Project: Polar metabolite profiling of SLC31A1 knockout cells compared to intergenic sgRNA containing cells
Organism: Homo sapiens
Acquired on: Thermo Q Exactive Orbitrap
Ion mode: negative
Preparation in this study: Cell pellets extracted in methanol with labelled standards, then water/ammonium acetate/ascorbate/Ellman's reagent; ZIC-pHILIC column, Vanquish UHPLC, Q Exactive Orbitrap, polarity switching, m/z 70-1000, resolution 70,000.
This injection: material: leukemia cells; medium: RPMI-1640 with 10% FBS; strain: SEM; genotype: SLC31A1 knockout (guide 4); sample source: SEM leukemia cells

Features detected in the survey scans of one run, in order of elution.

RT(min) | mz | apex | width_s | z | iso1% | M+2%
13.60 | 397.063 | 1.9e5 | 24 | - | - | -
13.62 | 403.052 | 5.6e5 | 76 | 1 | 19 | -
13.62 | 149.009 | 4.2e5 | 19 | - | - | -
13.62 | 130.015 | 3.1e5 | 12 | - | - | -
13.62 | 400.052 | 1.8e5 | 99 | - | - | -
13.62 | 297.036 | 1.7e5 | 12 | - | - | -
13.64 | 161.009 | 1.4e6 | 14 | 1 | 5 | -
13.64 | 304.031 | 1.2e6 | 22 | 1 | 12 | -
13.64 | 316.031 | 1.1e6 | 27 | 1 | 11 | -
13.64 | 347.026 | 1.1e6 | 21 | 1 | 14 | -
13.64 | 370.042 | 3.8e5 | 16 | - | - | -
13.64 | 272.041 | 3.5e5 | 20 | - | - | -
13.64 | 228.051 | 3.2e5 | 15 | - | - | -
13.64 | 336.057 | 2.4e5 | 18 | - | - | -
13.64 | 292.067 | 2.3e5 | 12 | - | - | -
13.64 | 142.999 | 2.3e5 | 13 | - | - | -
13.66 | 359.026 | 1.3e6 | 16 | 1 | 15 | -
13.66 | 415.052 | 3.0e5 | 103 | - | - | -
13.68 | 259.009 | 7.7e5 | 14 | 1 | 12 | -
13.68 | 367.052 | 6.1e5 | 22 | 1 | 14 | -
13.68 | 394.062 | 5.4e5 | 15 | - | - | -
13.68 | 174.988 | 4.8e5 | 9 | - | - | -
13.68 | 286.021 | 4.7e5 | 25 | - | - | -
13.68 | 463.073 | 1.9e5 | 75 | - | - | -
13.70 | 303.036 | 1.2e6 | 41 | 1 | 13 | -
13.70 | 350.036 | 3.9e5 | 12 | 1 | 22 | -
13.70 | 445.062 | 2.3e5 | 113 | - | - | -
13.71 | 493.064 | 1.9e5 | 25 | - | - | -
13.71 | 376.051 | 1.8e5 | 42 | - | - | -
13.73 | 187.025 | 1.5e6 | 14 | 1 | 7 | -
13.73 | 240.015 | 2.5e5 | 20 | - | - | -
13.73 | 193.035 | 1.9e5 | 22 | - | - | -
13.75 | 265.020 | 2.3e6 | 13 | 1 | 10 | -
13.75 | 262.020 | 3.4e5 | 12 | - | - | -
13.75 | 220.010 | 1.9e5 | 9 | - | - | -
13.75 | 115.999 | 1.9e5 | 12 | - | - | -
13.77 | 155.035 | 1.2e6 | 16 | 1 | 9 | -
13.77 | 125.024 | 1.1e6 | 18 | - | - | -
13.77 | 122.025 | 3.8e5 | 14 | - | - | -
13.79 | 199.025 | 1.3e6 | 16 | - | - | -
13.79 | 210.005 | 1.1e6 | 12 | 1 | 10 | -
13.79 | 166.015 | 6.5e5 | 13 | - | - | -
13.79 | 251.041 | 3.3e5 | 12 | - | - | -
13.81 | 175.025 | 5.3e5 | 31 | - | - | -
13.81 | 281.051 | 1.9e5 | 14 | - | - | -
13.83 | 240.051 | 1.2e6 | 13 | 1 | 13 | -
13.83 | 342.045 | 5.0e5 | 14 | - | - | -
13.83 | 110.025 | 3.0e5 | 15 | - | - | -
13.83 | 364.052 | 2.7e5 | 24 | - | - | -
13.83 | 216.051 | 2.3e5 | 13 | - | - | -
13.83 | 284.041 | 2.2e5 | 18 | - | - | -
13.85 | 292.031 | 4.6e5 | 14 | - | - | -
13.87 | 287.004 | 1.6e6 | 13 | 1 | 12 | -
13.87 | 101.024 | 6.4e5 | 13 | - | - | -
13.87 | 285.036 | 3.3e5 | 15 | - | - | -
13.87 | 467.068 | 1.9e5 | 38 | - | - | -
13.91 | 381.031 | 1.9e5 | 14 | - | - | -
13.93 | 331.031 | 1.1e6 | 53 | 1 | 13 | -
13.93 | 217.035 | 4.8e5 | 25 | - | - | -
13.93 | 112.988 | 2.8e5 | 13 | - | - | -
13.95 | 293.015 | 4.5e5 | 57 | - | - | -
13.95 | 383.026 | 3.1e5 | 22 | - | - | -
13.95 | 328.031 | 2.3e5 | 84 | - | - | -
13.97 | 373.042 | 1.9e6 | 18 | 1 | 16 | -
13.97 | 419.047 | 9.5e5 | 34 | 1 | 17 | -
13.97 | 355.052 | 7.0e5 | 13 | 1 | 9 | -
13.97 | 317.015 | 6.7e5 | 18 | 1 | 13 | -
13.97 | 323.026 | 6.4e5 | 26 | - | - | -
13.97 | 282.026 | 4.0e5 | 16 | - | - | -
13.97 | 487.072 | 1.8e5 | 45 | - | - | -
13.99 | 283.010 | 5.3e5 | 19 | 1 | 12 | -
13.99 | 299.005 | 1.8e5 | 16 | - | - | -
14.01 | 154.998 | 3.4e5 | 27 | - | - | -
14.01 | 457.062 | 1.8e5 | 91 | - | - | -
14.03 | 198.989 | 9.0e5 | 12 | 1 | 8 | 7
14.03 | 365.037 | 3.7e5 | 83 | - | - | -
14.03 | 284.005 | 1.7e5 | 18 | - | - | -
14.05 | 113.024 | 3.5e5 | 15 | - | - | -
14.05 | 263.004 | 2.7e5 | 16 | - | - | -
14.05 | 225.999 | 1.9e5 | 26 | - | - | -
14.09 | 334.042 | 1.4e6 | 19 | 1 | 13 | -
14.09 | 449.058 | 2.7e5 | 125 | - | - | -
14.13 | 437.057 | 1.3e6 | 22 | 1 | 17 | 5
14.13 | 345.010 | 6.9e5 | 18 | 1 | 15 | -
14.13 | 361.041 | 6.8e5 | 99 | 1 | 15 | -
14.13 | 385.042 | 3.1e5 | 113 | - | - | -
14.13 | 427.052 | 1.8e5 | 105 | - | - | -
14.13 | 332.026 | 1.8e5 | 22 | - | - | -
14.15 | 333.046 | 8.4e5 | 72 | 1 | 10 | -
14.15 | 295.031 | 5.6e5 | 19 | - | - | -
14.15 | 358.041 | 2.2e5 | 87 | - | - | -
14.17 | 285.025 | 5.7e5 | 26 | 1 | 13 | -
14.17 | 237.025 | 4.3e5 | 16 | - | - | -
14.19 | 315.047 | 5.7e5 | 14 | 1 | 16 | -
14.22 | 247.010 | 7.8e5 | 13 | 1 | 9 | -
14.22 | 281.015 | 2.3e5 | 15 | - | - | -
14.28 | 112.004 | 3.1e5 | 14 | - | - | -
14.30 | 243.015 | 9.6e5 | 64 | 1 | 10 | -
14.30 | 123.009 | 5.9e5 | 31 | - | - | -
14.30 | 131.083 | 4.7e5 | 19 | - | - | -
